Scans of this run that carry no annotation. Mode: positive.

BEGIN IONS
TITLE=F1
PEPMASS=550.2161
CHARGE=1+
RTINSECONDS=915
149.0000 623
184.0640 712
221.1630 762
223.0760 614
239.1731 524
240.0040 912
241.1720 870
299.1201 462
300.0900 726
301.0160 605
357.0550 523
384.7460 999
412.2000 520
426.7720 578
END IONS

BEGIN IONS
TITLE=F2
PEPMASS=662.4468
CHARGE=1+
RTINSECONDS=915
72.9661 562
88.9730 327
104.0880 528
117.0690 330
133.0000 222
165.0960 246
183.9711 323
291.2751 438
294.1420 219
329.2060 228
331.1320 245
450.2250 288
483.2310 504
662.4520 999
END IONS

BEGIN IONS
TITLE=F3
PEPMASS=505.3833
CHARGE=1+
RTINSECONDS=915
86.0751 138
89.0050 182
104.1330 550
121.1291 79
133.0930 123
146.8920 92
290.2660 72
291.2111 121
361.3170 83
362.2030 149
445.2620 141
446.2750 999
488.3470 75
505.3831 735
END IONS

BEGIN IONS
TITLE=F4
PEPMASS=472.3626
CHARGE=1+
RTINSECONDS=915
87.0810 129
89.0250 148
103.0360 999
121.0171 205
127.0761 236
133.0410 110
147.0311 136
165.0360 223
247.2130 312
271.0901 179
291.2151 159
311.0710 144
329.1060 161
437.3411 279
END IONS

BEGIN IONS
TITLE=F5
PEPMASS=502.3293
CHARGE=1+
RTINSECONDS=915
71.0531 84
89.0701 235
121.1140 89
133.1230 202
134.0710 98
165.0571 86
290.2751 82
292.1851 81
293.1511 98
360.1300 111
361.2080 208
363.2891 129
445.3170 999
487.4120 138
END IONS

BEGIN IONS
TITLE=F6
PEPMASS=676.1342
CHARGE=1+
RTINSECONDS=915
70.0481 187
114.0700 34
137.0081 257
152.0450 96
154.1241 999
162.1200 45
162.9870 212
180.0401 597
198.0831 402
551.9060 30
573.9850 69
END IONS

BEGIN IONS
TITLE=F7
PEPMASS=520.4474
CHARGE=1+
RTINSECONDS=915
104.1020 425
105.9081 732
199.2250 38
240.2030 47
258.1620 638
337.3530 714
443.3610 262
502.4310 999
END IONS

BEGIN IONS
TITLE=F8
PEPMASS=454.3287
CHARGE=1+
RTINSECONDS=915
71.0561 187
85.1060 181
89.0191 390
102.0970 90
104.0940 999
113.1270 57
133.1250 270
141.0150 109
149.0110 171
177.1440 108
184.0791 189
283.2060 80
436.2121 84
437.2751 101
END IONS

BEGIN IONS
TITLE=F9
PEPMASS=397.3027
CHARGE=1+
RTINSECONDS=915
56.9591 325
69.0460 153
70.9981 620
85.0701 335
89.0520 728
95.1110 226
109.1140 166
119.0250 369
121.0530 999
133.1200 537
165.0540 684
209.0580 169
271.1750 554
291.2150 150
END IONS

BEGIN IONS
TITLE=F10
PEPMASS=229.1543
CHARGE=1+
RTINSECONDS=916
54.9430 198
57.0281 160
68.9660 270
83.1100 117
88.0380 103
95.0401 143
100.0971 999
105.0100 111
108.0600 193
114.0760 141
115.0650 109
145.1431 135
159.1600 100
211.0110 124
END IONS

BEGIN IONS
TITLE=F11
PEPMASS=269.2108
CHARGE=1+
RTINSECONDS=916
54.9950 348
56.9940 127
68.9820 124
80.9940 115
83.0480 76
85.0521 67
95.1050 120
97.0900 78
98.9481 999
109.0850 107
123.1231 68
135.0380 57
213.1951 96
269.2090 369
END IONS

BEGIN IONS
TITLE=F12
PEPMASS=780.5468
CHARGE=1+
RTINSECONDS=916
89.0010 478
104.1140 133
133.1470 568
146.8700 132
183.9970 999
242.1990 176
261.0811 235
280.1360 134
305.2820 226
306.1311 174
575.4830 138
597.5630 329
762.7001 143
780.5421 275
END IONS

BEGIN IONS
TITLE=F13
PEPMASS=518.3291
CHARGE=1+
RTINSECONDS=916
72.9680 64
86.0891 79
102.1291 126
105.0950 266
149.0601 182
166.9221 75
184.0421 467
184.9820 130
299.1760 298
415.0551 77
459.2640 154
460.3140 999
461.1750 89
501.4671 173
END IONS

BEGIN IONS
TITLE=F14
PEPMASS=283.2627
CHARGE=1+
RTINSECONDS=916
54.8950 183
55.9271 86
56.9421 125
69.0450 59
71.0650 52
81.0350 64
83.0920 74
84.0611 67
88.0210 550
89.1080 191
95.1121 65
123.1141 45
142.0740 999
143.0820 961
END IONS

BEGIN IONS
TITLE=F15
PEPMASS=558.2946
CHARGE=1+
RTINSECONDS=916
71.0360 38
89.0680 106
119.1180 999
132.9720 165
177.1380 44
393.2050 134
END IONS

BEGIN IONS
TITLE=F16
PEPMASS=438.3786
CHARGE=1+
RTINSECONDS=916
57.0580 228
71.0680 294
85.0060 216
89.0440 396
104.0980 199
133.0770 314
184.0240 417
227.2670 321
239.0930 299
281.2320 215
298.3460 234
338.3170 999
420.2000 117
421.2661 212
END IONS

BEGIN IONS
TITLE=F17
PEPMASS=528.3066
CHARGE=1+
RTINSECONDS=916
70.9891 280
85.1210 181
87.0591 107
89.0471 999
104.1171 355
121.0620 414
133.0331 777
165.0540 342
177.0461 183
184.0791 878
209.1240 197
247.2470 454
291.2021 604
388.3231 132
END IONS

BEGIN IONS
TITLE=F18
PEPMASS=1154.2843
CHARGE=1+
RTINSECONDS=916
104.1220 999
202.8891 366
262.0621 472
300.0680 141
483.4170 460
497.2671 418
504.0201 187
541.1730 187
542.2021 317
620.3680 300
636.1210 314
680.1350 149
849.0720 151
1016.5251 291
END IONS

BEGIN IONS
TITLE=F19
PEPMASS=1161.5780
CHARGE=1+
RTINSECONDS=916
104.0350 852
105.1170 79
111.0020 77
146.9970 94
483.2510 999
483.6940 75
484.4000 276
484.8800 108
501.4420 65
542.4170 262
543.4370 100
642.1791 100
720.6971 81
794.4290 57
END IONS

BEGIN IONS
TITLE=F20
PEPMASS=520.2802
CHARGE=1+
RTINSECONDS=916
105.1440 999
105.8550 138
183.8360 537
258.2130 181
337.3680 199
443.3810 75
502.4660 539
END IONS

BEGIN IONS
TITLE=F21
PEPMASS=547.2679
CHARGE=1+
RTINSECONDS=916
71.0981 270
89.0500 875
119.0881 465
121.1401 226
133.0840 999
134.1340 258
165.0540 326
177.0760 269
184.0871 263
248.2390 269
291.2510 342
292.1790 599
404.2390 388
530.4501 513
END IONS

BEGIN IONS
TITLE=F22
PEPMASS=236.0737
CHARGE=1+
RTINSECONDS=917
55.9400 98
56.9040 394
58.0331 89
77.0280 66
81.0380 53
104.0770 93
105.1200 79
107.0911 59
133.0950 72
135.1401 59
140.9760 520
179.0961 107
180.1430 351
219.0170 999
END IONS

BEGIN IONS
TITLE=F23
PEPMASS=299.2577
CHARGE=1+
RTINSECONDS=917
56.9710 999
57.9911 259
68.9890 514
71.0200 507
81.0531 424
83.0370 441
84.0841 282
85.0421 313
86.0130 961
95.0110 483
97.0321 412
108.9940 379
123.0311 662
282.0340 472
END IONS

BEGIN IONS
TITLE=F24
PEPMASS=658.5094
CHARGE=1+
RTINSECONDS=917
71.0710 494
84.9871 341
87.0441 110
88.9800 919
90.0951 156
117.0280 98
133.0721 999
134.0090 285
160.9981 78
177.0430 280
184.0701 87
242.2350 220
627.2501 100
642.4760 139
END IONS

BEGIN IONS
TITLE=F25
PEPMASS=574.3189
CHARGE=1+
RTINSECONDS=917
73.0430 44
89.0830 118
119.0760 999
121.1080 44
133.1131 178
165.0641 36
177.0551 34
184.0610 97
247.1150 48
252.9981 36
271.1330 49
291.2180 81
421.1980 70
557.2940 63
END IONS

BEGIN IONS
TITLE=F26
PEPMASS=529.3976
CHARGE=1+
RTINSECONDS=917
71.0790 278
85.0800 178
87.0680 101
89.0881 857
121.1080 360
133.1010 741
147.0680 139
165.0450 306
177.1331 148
184.0650 999
209.1151 125
247.1800 383
291.1971 511
511.3910 140
END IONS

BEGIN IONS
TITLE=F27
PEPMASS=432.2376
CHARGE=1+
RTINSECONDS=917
56.9670 67
69.0120 64
71.0430 117
85.0420 82
98.9960 138
119.1360 999
120.1050 468
123.1231 70
133.0680 53
135.0611 379
135.9900 178
149.0231 121
299.3180 61
415.2860 74
END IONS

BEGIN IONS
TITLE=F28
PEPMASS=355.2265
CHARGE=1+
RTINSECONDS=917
57.0480 206
73.0100 607
90.9871 589
95.0660 147
121.0201 186
123.0880 106
177.0750 999
191.0060 901
198.9890 113
255.0880 200
268.9620 165
285.0121 895
299.2080 719
337.1750 161
END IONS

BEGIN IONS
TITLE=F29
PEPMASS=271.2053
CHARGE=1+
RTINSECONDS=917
56.9980 575
71.0640 395
81.0650 505
83.0381 376
95.0000 577
109.1271 536
121.1090 999
142.1411 517
147.0161 473
187.1261 392
215.0511 467
225.1340 471
229.1091 321
253.3070 367
END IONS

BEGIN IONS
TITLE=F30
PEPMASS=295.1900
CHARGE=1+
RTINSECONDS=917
57.0010 134
81.0581 60
83.0490 35
91.0230 229
95.1080 79
109.0510 39
123.0701 42
133.1210 44
137.0451 39
221.0580 54
225.0130 999
227.0520 140
239.1350 40
277.1600 67
END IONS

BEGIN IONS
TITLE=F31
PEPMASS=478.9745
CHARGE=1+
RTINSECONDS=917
61.9880 66
95.0570 65
123.0380 133
184.0260 62
202.1200 218
241.0580 70
284.2290 120
284.7680 237
307.2260 68
337.2240 140
338.2621 999
372.1010 119
399.2420 73
412.2670 84
END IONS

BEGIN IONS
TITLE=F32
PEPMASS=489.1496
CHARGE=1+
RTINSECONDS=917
73.9781 59
99.0640 173
105.0540 999
106.0000 260
123.0130 592
124.0290 233
184.0110 84
215.1100 73
313.2600 64
394.0260 139
411.0130 86
411.3820 92
412.1341 735
431.2680 194
END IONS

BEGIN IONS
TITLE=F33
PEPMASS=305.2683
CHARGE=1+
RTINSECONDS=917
56.9831 656
69.0360 568
71.0051 738
85.1000 671
95.0520 505
107.0950 359
109.0851 475
111.0630 641
112.0860 399
123.1060 489
135.0840 421
164.0280 632
269.2170 537
287.2371 999
END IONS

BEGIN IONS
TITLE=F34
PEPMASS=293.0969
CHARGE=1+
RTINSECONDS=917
56.9600 88
81.0261 128
82.9581 83
95.0431 164
101.0540 362
109.0941 169
121.0510 90
123.0260 999
149.0430 259
163.0920 83
197.1021 140
201.1010 80
257.2610 360
275.1860 178
END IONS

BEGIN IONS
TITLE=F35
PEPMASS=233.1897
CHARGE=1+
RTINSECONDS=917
56.9641 999
66.8930 131
68.9060 142
81.0130 180
93.0890 140
95.1020 217
107.0330 186
121.1190 359
135.1460 193
149.0031 176
163.0611 182
177.0580 271
191.0650 139
217.1881 248
END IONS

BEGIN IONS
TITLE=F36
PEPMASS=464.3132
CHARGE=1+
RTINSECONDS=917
70.9660 57
85.0370 79
85.9800 142
123.0720 81
148.9440 95
155.0360 173
307.2880 182
324.3040 170
343.1071 65
360.0410 59
361.1190 367
364.3481 999
405.1270 99
431.1270 184
END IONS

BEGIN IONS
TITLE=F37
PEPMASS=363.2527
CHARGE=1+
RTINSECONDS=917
56.9710 999
71.0230 384
81.0040 492
85.0770 385
89.0660 874
102.1100 335
133.1540 469
143.0401 454
145.0601 236
149.0350 833
184.0410 364
195.0950 389
202.1240 812
216.1140 252
END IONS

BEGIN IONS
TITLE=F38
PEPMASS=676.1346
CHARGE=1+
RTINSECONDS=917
154.1051 915
155.0810 570
179.9980 563
181.0820 563
198.0621 413
199.0591 483
356.7980 330
384.7550 576
426.6790 337
468.5531 311
469.0130 272
510.8250 545
525.9020 268
552.9830 999
END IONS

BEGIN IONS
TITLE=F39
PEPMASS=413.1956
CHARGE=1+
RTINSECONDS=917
56.9821 111
71.0751 308
85.0871 152
89.0360 370
121.0721 444
133.0410 378
134.0600 52
147.1100 53
165.0020 452
177.1431 69
209.1380 148
271.1381 999
291.2550 119
397.3940 53
END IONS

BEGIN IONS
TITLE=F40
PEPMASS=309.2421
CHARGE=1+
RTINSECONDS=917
56.9540 285
58.9600 999
69.0880 138
81.0341 118
83.0340 169
85.0820 99
95.1150 167
109.0240 138
121.0250 106
123.0130 422
137.0620 134
202.0860 147
207.1140 100
291.1420 123
END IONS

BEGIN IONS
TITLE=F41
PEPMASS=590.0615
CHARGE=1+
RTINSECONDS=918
71.0930 240
85.0540 155
86.9840 168
89.1021 999
112.0490 169
121.1230 216
130.0401 875
133.0800 966
165.1140 354
177.1080 326
247.2260 378
291.2141 890
447.2670 235
573.3960 352
END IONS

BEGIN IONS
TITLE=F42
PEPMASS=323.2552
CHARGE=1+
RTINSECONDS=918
56.9780 128
68.9650 69
71.0041 83
80.9810 67
85.0260 67
95.0421 118
97.0280 69
99.0090 109
109.0820 133
118.9911 72
123.0840 65
211.1570 267
267.1660 999
305.1801 124
END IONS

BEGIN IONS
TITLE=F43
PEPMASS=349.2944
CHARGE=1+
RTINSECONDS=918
56.9110 999
71.0461 631
85.0480 564
89.0350 324
95.0640 356
123.0331 325
147.0880 984
149.0200 637
165.0491 454
228.9751 507
261.1060 412
292.9730 377
293.3311 384
331.3170 433
END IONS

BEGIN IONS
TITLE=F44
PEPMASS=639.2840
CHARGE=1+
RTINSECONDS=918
82.9831 100
126.0340 47
181.0451 120
226.9751 36
271.1470 48
283.0341 47
313.1560 284
323.2661 59
353.1031 118
369.1940 583
527.1780 51
583.2960 999
621.1990 48
END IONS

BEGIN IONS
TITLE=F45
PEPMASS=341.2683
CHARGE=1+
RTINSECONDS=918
54.9290 167
56.9621 204
69.0230 141
71.0200 104
73.0841 500
80.9871 141
83.0780 160
84.9990 999
91.0271 495
95.0760 99
99.0340 798
109.1220 108
323.2561 168
325.0770 158
END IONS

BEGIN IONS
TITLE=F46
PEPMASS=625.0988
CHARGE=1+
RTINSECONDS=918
61.9170 208
149.0710 269
166.9211 233
221.0630 714
222.0090 340
225.0410 736
225.9671 436
239.0780 999
239.9841 622
295.0170 441
296.1690 510
299.0370 327
299.9950 371
370.1161 286
END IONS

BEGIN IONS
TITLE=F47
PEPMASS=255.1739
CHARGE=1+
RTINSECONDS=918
55.0010 239
56.9981 627
69.0560 354
81.0290 252
83.0700 279
94.9901 290
97.0201 258
121.0480 220
149.1390 251
157.0040 335
171.0450 264
195.0401 265
199.1320 999
213.0591 258
END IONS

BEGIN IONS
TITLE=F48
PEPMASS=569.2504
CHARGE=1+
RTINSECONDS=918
86.1030 221
87.0001 73
104.1350 764
105.1261 142
146.8961 670
184.0201 949
185.0251 148
364.3460 384
386.2500 175
435.1610 314
509.2411 157
510.2260 999
510.7560 80
551.4440 242
END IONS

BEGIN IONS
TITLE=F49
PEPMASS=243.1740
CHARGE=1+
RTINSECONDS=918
54.9950 71
56.9790 999
58.0201 345
71.0851 509
72.0570 226
81.0260 61
85.0920 210
86.0810 138
102.1080 120
123.1240 77
143.0761 67
159.0730 69
187.0931 65
225.2440 95
END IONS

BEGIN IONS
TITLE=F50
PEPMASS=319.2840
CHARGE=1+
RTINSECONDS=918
56.9800 999
71.0780 643
81.0350 421
89.0201 693
95.1200 491
97.0721 270
98.9750 271
107.0900 328
109.1230 310
120.9610 365
123.1011 299
151.1170 351
263.1140 281
301.2350 513
END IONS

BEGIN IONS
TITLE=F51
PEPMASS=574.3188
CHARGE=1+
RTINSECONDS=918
70.9941 50
73.0460 128
88.9681 101
119.1190 999
119.9781 351
133.0091 161
134.0050 60
171.1150 53
177.0950 69
242.2980 83
248.2600 60
271.1670 90
292.1770 77
422.1560 51
END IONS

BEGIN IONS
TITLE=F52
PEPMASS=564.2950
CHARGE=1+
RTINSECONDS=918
104.0910 174
111.1100 54
119.1041 999
129.0101 82
132.9931 360
135.1291 50
242.1540 73
266.1571 52
279.0780 153
322.0301 72
413.2170 105
461.3090 39
508.3810 39
END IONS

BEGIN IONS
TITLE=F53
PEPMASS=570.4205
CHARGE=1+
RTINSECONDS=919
86.1100 84
89.0701 57
104.0871 723
133.1020 57
184.0341 999
552.3760 147
END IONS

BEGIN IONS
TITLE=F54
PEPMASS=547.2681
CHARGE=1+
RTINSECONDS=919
86.0590 35
89.0361 92
119.1111 173
120.0850 49
133.1671 102
134.1100 40
184.0260 999
184.9620 152
186.0970 89
292.2220 30
293.2170 36
405.2810 35
531.3590 49
END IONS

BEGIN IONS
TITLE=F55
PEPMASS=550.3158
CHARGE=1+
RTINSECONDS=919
119.0940 999
120.0790 365
221.0211 409
222.0790 329
224.9581 340
225.9861 184
238.1280 186
239.0270 687
240.0780 485
295.0970 204
296.0870 273
299.0190 173
300.0391 216
370.1140 226
END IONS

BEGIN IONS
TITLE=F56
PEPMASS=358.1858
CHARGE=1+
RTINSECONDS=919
89.1040 488
91.0350 45
93.0551 153
99.0760 269
100.0370 125
119.1100 54
121.0100 999
133.1481 185
147.0970 81
165.0730 271
177.0121 48
209.0510 35
270.1340 45
341.1780 63
END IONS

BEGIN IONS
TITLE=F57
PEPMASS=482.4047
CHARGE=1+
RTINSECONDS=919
184.0730 999
299.2831 47
464.3860 160
END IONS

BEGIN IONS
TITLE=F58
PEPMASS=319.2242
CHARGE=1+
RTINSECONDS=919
56.9420 999
71.0110 727
89.0040 600
95.0270 443
97.0800 263
99.0440 573
105.0281 248
109.0220 322
121.1040 627
123.0040 334
149.0060 245
150.9520 386
177.2250 244
301.2310 523
END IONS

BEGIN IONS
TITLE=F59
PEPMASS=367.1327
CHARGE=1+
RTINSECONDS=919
56.9900 43
68.9860 30
71.0111 30
81.1020 38
85.1030 56
95.0790 46
97.1150 36
100.9990 234
118.9630 30
121.1580 51
197.0540 999
198.0860 942
333.0910 38
350.4060 41
END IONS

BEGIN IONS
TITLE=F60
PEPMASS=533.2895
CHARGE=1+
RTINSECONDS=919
119.1131 999
131.0381 31
133.0730 153
136.0100 30
149.0101 34
184.0251 37
221.1320 66
225.0311 77
237.1931 253
239.0701 85
299.0660 40
END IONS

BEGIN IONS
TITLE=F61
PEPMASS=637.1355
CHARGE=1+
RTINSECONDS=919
99.0110 999
117.0701 38
142.0800 251
184.0210 58
470.7661 33
525.2300 54
581.3090 149
END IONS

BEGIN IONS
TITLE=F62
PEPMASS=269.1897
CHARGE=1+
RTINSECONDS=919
54.9120 471
56.9760 349
69.0350 277
71.0050 145
80.9840 205
83.0960 232
85.1210 115
95.0480 259
97.0701 225
99.0731 999
111.0461 154
121.0480 157
135.0160 117
213.0941 235
END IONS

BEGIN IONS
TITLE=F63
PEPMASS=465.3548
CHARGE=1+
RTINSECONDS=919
85.0330 66
123.0870 73
137.0850 63
177.1780 67
184.0550 221
307.2300 85
308.2590 177
325.2810 129
361.0740 69
361.9970 66
364.3450 310
364.9630 83
365.4120 999
447.3980 107
END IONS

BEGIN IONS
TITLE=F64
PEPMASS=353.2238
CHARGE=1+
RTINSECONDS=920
56.9061 75
70.9450 46
83.1150 101
97.1101 36
99.0420 35
107.0160 35
120.9990 96
123.0680 35
147.0360 43
165.0380 79
241.0851 260
279.1830 51
297.1220 999
335.2810 138
END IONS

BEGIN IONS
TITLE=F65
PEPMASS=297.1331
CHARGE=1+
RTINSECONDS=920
55.0150 359
57.0101 572
68.9710 474
70.9901 332
81.0500 425
82.9260 551
95.0930 538
97.0680 382
121.0750 329
133.0721 681
225.0640 407
226.9940 999
241.0450 525
283.1000 423
END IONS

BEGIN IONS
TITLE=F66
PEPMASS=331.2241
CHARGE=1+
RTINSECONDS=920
56.9671 196
69.0520 161
80.9920 142
97.0351 164
98.9911 999
108.0070 453
111.1150 119
121.0500 123
148.9170 181
163.0440 120
229.0940 132
271.0830 237
275.1421 181
313.1290 238
END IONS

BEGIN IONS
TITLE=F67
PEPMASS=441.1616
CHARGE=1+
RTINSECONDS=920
56.9730 166
71.0711 463
85.0500 276
89.0701 999
99.0580 160
121.0431 918
133.0760 683
146.9870 135
164.9971 707
177.1600 116
209.1730 266
247.2220 341
291.1851 328
315.1400 439
END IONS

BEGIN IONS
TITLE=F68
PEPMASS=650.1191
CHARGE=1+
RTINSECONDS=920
66.9801 117
93.1011 424
110.1001 600
110.9940 691
125.1541 103
126.1330 369
128.0910 999
136.0530 93
146.0370 270
153.9881 988
172.0560 880
614.1700 392
631.9901 231
632.3431 109
END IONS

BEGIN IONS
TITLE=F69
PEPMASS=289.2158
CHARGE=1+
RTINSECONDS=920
56.9491 377
81.0221 361
85.0451 418
95.0780 529
99.0311 396
109.0670 380
121.0510 440
123.0020 412
135.0611 411
149.0591 393
187.1071 354
227.1400 802
243.1821 494
271.2231 999
END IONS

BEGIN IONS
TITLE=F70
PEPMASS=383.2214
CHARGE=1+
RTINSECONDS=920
57.0600 81
109.0550 37
121.1210 38
123.0540 32
196.9540 31
213.0370 47
242.2910 233
327.1121 999
355.1150 30
365.2680 60
383.2161 518
END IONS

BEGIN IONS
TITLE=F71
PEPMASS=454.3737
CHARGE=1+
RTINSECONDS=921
56.9800 401
71.0670 427
85.0030 276
89.0271 999
102.0130 221
104.1320 210
133.0150 760
141.0720 293
149.0670 450
177.0100 295
243.1811 190
419.2531 215
436.3910 320
437.3750 345
END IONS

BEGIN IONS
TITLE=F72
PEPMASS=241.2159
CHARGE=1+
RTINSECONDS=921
54.9301 682
56.9921 866
69.0001 934
71.0540 327
81.0250 364
83.0660 877
95.0550 381
97.0910 496
109.0700 370
121.1480 300
157.0831 999
181.1630 254
185.0981 632
223.0941 499
END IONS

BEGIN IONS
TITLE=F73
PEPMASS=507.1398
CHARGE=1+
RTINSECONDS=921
104.0630 59
122.9891 999
124.0400 290
184.0871 866
367.2430 93
411.1270 61
412.1350 201
490.2701 46
END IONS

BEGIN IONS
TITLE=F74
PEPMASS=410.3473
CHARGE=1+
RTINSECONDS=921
56.9681 311
71.0620 537
81.0930 133
82.9930 178
88.9530 999
123.1610 146
133.0250 906
142.0390 136
177.0510 197
195.0490 170
202.1351 187
239.1180 242
375.1780 126
392.3370 142
END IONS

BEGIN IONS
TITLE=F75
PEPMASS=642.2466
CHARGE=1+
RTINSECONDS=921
86.9880 282
184.0710 928
226.0121 956
242.2220 535
243.0961 241
305.9710 425
401.2220 259
461.3781 285
481.1821 237
502.4080 650
503.2340 241
522.2391 355
624.1610 999
624.5420 348
END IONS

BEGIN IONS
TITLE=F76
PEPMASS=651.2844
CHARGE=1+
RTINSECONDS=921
83.1121 137
110.0210 147
111.0311 304
119.1160 465
128.1080 270
154.1140 182
155.0190 198
172.0060 151
173.0681 141
521.2410 491
539.1530 186
577.1910 679
595.2810 660
633.2791 999
END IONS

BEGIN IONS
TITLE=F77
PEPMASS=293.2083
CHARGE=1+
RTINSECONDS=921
56.9490 135
81.0691 115
83.0760 65
101.0471 330
109.1280 122
122.9960 999
135.0690 75
137.0930 67
148.9521 216
197.0880 147
201.2061 79
219.1450 62
257.1610 196
275.1870 145
END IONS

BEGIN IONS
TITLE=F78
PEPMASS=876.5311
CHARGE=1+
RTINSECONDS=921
100.9730 63
111.0821 111
128.9971 110
183.1040 59
201.1841 948
255.1520 97
273.1990 72
313.2170 723
383.1840 56
401.1920 999
513.4790 163
529.2850 78
601.3740 243
713.4590 119
END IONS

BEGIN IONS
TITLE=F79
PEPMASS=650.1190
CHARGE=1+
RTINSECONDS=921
111.0480 585
112.0700 281
119.0170 566
128.0641 586
129.0170 356
154.0540 353
155.0780 380
172.1360 368
173.0690 328
521.1810 306
577.2770 466
595.1530 295
595.4660 313
633.2031 999
END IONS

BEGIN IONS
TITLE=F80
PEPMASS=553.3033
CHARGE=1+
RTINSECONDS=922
89.0010 70
133.0150 85
149.0190 107
220.9820 101
223.0841 86
226.9890 98
239.0130 133
239.9920 199
240.8500 112
242.2700 137
286.1290 176
372.1130 72
445.2831 564
460.2141 999
END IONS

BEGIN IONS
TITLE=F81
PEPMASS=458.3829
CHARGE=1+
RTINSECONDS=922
133.1521 538
147.1340 64
165.1371 488
177.1880 112
209.1360 251
227.1940 76
247.2480 179
271.1731 54
291.2690 291
315.2191 999
335.2801 31
441.3330 198
END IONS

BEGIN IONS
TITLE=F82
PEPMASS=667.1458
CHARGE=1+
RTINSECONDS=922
83.0831 197
93.0360 255
110.1311 348
111.0370 381
126.1490 226
128.0530 999
146.1001 973
154.0081 179
172.0870 267
184.0231 156
190.0340 304
614.1591 419
621.2001 111
632.0610 515
END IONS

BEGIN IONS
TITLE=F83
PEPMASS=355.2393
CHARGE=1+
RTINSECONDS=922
56.9551 257
73.0201 654
91.0611 606
95.0711 184
121.0940 105
123.1330 138
177.1010 127
191.1301 132
249.1700 135
255.1460 204
267.1810 112
285.0190 999
299.1601 541
337.2671 158
END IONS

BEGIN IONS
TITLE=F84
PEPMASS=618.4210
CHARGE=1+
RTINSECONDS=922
72.9670 356
85.0710 203
89.0500 230
121.1230 126
133.0361 205
165.0240 135
184.0580 999
184.9860 152
242.2310 202
291.1470 233
292.1610 250
319.2610 198
321.2660 481
601.3400 146
END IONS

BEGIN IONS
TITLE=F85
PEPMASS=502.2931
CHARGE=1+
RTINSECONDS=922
71.1040 272
121.1291 385
133.1290 984
147.0970 115
165.0981 622
177.1250 304
209.1091 313
247.2780 347
271.2360 108
291.2750 765
335.3271 91
359.2111 999
361.2780 124
485.3720 464
END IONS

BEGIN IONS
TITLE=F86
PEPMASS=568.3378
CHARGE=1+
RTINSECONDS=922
104.0620 435
146.9411 541
184.0401 542
242.0500 47
363.2891 348
385.3321 164
509.3510 999
550.3721 84
568.3411 640
END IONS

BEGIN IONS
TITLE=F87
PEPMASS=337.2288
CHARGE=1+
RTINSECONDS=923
55.0191 317
56.9431 322
67.0371 732
69.0270 549
81.0721 999
83.0461 375
93.0900 362
95.1210 919
97.0660 252
107.1171 277
121.0940 253
133.0860 187
135.0361 193
281.1841 665
END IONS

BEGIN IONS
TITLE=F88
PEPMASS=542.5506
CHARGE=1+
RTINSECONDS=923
86.0900 69
104.0841 640
147.0120 79
337.3160 45
483.2610 999
END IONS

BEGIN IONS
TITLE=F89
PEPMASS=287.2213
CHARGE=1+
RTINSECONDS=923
55.0261 227
56.9550 462
69.0201 988
80.9220 232
83.0590 213
95.0831 211
99.0270 473
111.0980 999
135.1700 217
175.0570 701
180.0800 881
181.0740 520
227.1060 217
269.1600 691
END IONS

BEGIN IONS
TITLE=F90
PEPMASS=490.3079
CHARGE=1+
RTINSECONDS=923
95.0301 45
99.0870 67
104.0470 38
105.0551 999
105.9751 209
123.0400 411
124.0810 136
361.1121 288
394.0700 76
411.1870 159
412.1140 581
417.2491 866
431.2880 42
473.3440 863
END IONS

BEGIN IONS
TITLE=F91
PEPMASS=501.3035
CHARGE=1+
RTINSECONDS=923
74.0590 74
96.9800 106
121.0280 45
230.0251 47
243.0820 108
299.0440 49
338.3370 80
343.2540 254
359.1540 103
439.2170 45
440.3051 202
455.3490 95
457.1780 116
458.2971 999
END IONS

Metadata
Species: Homo sapiens
Instrument: Orbitrap Eclipse
Method: MS/MS in quadrupole linear ion trap
Material: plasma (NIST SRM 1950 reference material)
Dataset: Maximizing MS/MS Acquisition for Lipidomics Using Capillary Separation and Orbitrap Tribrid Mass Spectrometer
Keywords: lipidomics, nanoLC, tribrid instrument
